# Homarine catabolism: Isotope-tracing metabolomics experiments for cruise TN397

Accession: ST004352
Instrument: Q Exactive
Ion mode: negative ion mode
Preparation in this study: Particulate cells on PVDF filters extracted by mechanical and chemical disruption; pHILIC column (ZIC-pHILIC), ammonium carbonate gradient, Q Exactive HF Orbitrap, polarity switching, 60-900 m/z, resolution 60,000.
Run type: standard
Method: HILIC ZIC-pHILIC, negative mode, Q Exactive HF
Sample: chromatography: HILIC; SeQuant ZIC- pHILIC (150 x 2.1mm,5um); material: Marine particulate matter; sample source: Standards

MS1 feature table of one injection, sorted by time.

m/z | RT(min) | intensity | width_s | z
118.040 | 21.22 | 4.2e5 | 73 | -
144.056 | 21.22 | 1.8e5 | 31 | -
198.078 | 21.22 | 1.4e5 | 5 | -
107.037 | 21.22 | 9.3e4 | 37 | -
228.089 | 21.22 | 8.7e4 | 26 | -
185.083 | 21.22 | 8.4e4 | 12 | -
196.063 | 21.22 | 7.6e4 | 16 | -
165.041 | 21.22 | 7.5e4 | 11 | -
168.041 | 21.22 | 6.5e4 | 35 | -
172.051 | 21.22 | 6.4e4 | 24 | -
141.066 | 21.22 | 5.7e4 | 19 | -
99.055 | 21.22 | 5.4e4 | 17 | -
220.084 | 21.22 | 5.3e4 | 8 | -
158.035 | 21.22 | 5.2e4 | 23 | -
148.062 | 21.22 | 5.1e4 | 18 | -
164.065 | 21.22 | 5.0e4 | 7 | -
139.062 | 21.22 | 4.7e4 | 8 | -
132.039 | 21.22 | 4.5e4 | 6 | -
162.030 | 21.22 | 4.5e4 | 36 | -
61.036 | 21.24 | 8.2e4 | 7 | -
82.960 | 21.24 | 6.2e4 | 13 | -
80.024 | 21.24 | 5.8e4 | 56 | -
176.057 | 21.24 | 5.3e4 | 8 | -
200.094 | 21.25 | 6.3e4 | 39 | -
66.017 | 21.25 | 4.5e4 | 8 | -
122.024 | 21.25 | 4.2e4 | 48 | -
167.057 | 21.27 | 5.0e4 | 44 | -
228.070 | 21.27 | 4.8e4 | 25 | -
182.056 | 21.27 | 4.3e4 | 9 | -
84.044 | 21.28 | 4.2e4 | 6 | -
151.039 | 21.33 | 4.4e4 | 9 | -
194.906 | 21.35 | 5.1e4 | 79 | -
61.009 | 21.36 | 5.6e4 | 7 | -
228.070 | 21.42 | 5.2e4 | 12 | -
141.066 | 21.44 | 4.3e4 | 13 | -
116.034 | 21.45 | 7.8e4 | 60 | -
113.060 | 21.45 | 4.9e4 | 26 | -
112.014 | 21.47 | 4.7e4 | 10 | -
127.039 | 21.47 | 4.5e4 | 7 | -
135.030 | 21.48 | 1.2e5 | 32 | -
149.035 | 21.48 | 6.0e4 | 62 | -
93.019 | 21.48 | 4.6e4 | 7 | -
117.091 | 21.48 | 4.6e4 | 26 | -
232.084 | 21.48 | 4.5e4 | 20 | -
196.063 | 21.50 | 5.9e4 | 14 | -
107.037 | 21.53 | 8.0e4 | 12 | -
148.062 | 21.53 | 4.5e4 | 36 | -
61.027 | 21.55 | 1.0e5 | 23 | -
96.019 | 21.56 | 5.7e4 | 31 | -
136.014 | 21.56 | 5.5e4 | 13 | -
205.160 | 21.56 | 5.0e4 | 52 | -
114.055 | 21.56 | 4.9e4 | 44 | -
82.960 | 21.58 | 5.5e4 | 23 | -
230.105 | 21.58 | 5.3e4 | 27 | -
143.071 | 21.58 | 5.1e4 | 13 | -
146.046 | 21.58 | 4.9e4 | 15 | -
213.088 | 21.58 | 4.5e4 | 6 | -
125.071 | 21.58 | 4.4e4 | 9 | -
190.073 | 21.59 | 1.2e5 | 81 | -
158.072 | 21.59 | 4.8e4 | 13 | -
92.013 | 21.61 | 5.4e4 | 44 | -
155.045 | 21.61 | 5.2e4 | 12 | -
172.051 | 21.61 | 4.8e4 | 22 | -
190.062 | 21.61 | 4.7e4 | 5 | -
153.030 | 21.61 | 4.5e4 | 6 | -
207.953 | 21.64 | 4.6e4 | 16 | -
93.019 | 21.64 | 4.5e4 | 24 | -
89.980 | 21.65 | 4.5e4 | 33 | -
105.045 | 21.67 | 5.1e5 | 19 | -
61.004 | 21.67 | 6.4e4 | 12 | -
103.039 | 21.67 | 5.5e4 | 81 | -
217.073 | 21.67 | 4.9e4 | 14 | -
91.039 | 21.67 | 4.5e4 | 48 | -
117.020 | 21.69 | 8.9e4 | 21 | -
66.017 | 21.69 | 5.3e4 | 16 | -
244.084 | 21.69 | 4.3e4 | 10 | -
213.074 | 21.70 | 9.0e4 | 10 | -
97.028 | 21.72 | 4.1e4 | 10 | -
219.089 | 21.73 | 4.4e4 | 9 | -
61.027 | 21.75 | 9.6e4 | 6 | -
225.089 | 21.75 | 6.2e4 | 14 | -
228.070 | 21.75 | 5.5e4 | 8 | -
109.003 | 21.75 | 4.8e4 | 15 | -
112.051 | 21.75 | 4.3e4 | 17 | -
241.085 | 21.75 | 4.1e4 | 25 | -
178.073 | 21.75 | 4.1e4 | 8 | -
214.080 | 21.78 | 1.1e5 | 21 | -
199.062 | 21.78 | 5.0e4 | 27 | -
168.077 | 21.78 | 4.4e4 | 9 | -
80.024 | 21.79 | 7.2e4 | 18 | -
156.942 | 21.81 | 5.8e4 | 89 | -
135.944 | 21.82 | 3.5e5 | 92 | -
61.017 | 21.82 | 9.2e4 | 27 | -
162.078 | 21.82 | 7.9e4 | 7 | -
84.044 | 21.82 | 6.5e4 | 74 | -
164.065 | 21.82 | 5.8e4 | 25 | -
112.003 | 21.82 | 4.3e4 | 19 | -
180.077 | 21.84 | 5.5e4 | 30 | -
61.010 | 21.84 | 4.8e4 | 6 | -
214.081 | 21.85 | 6.9e4 | 7 | -
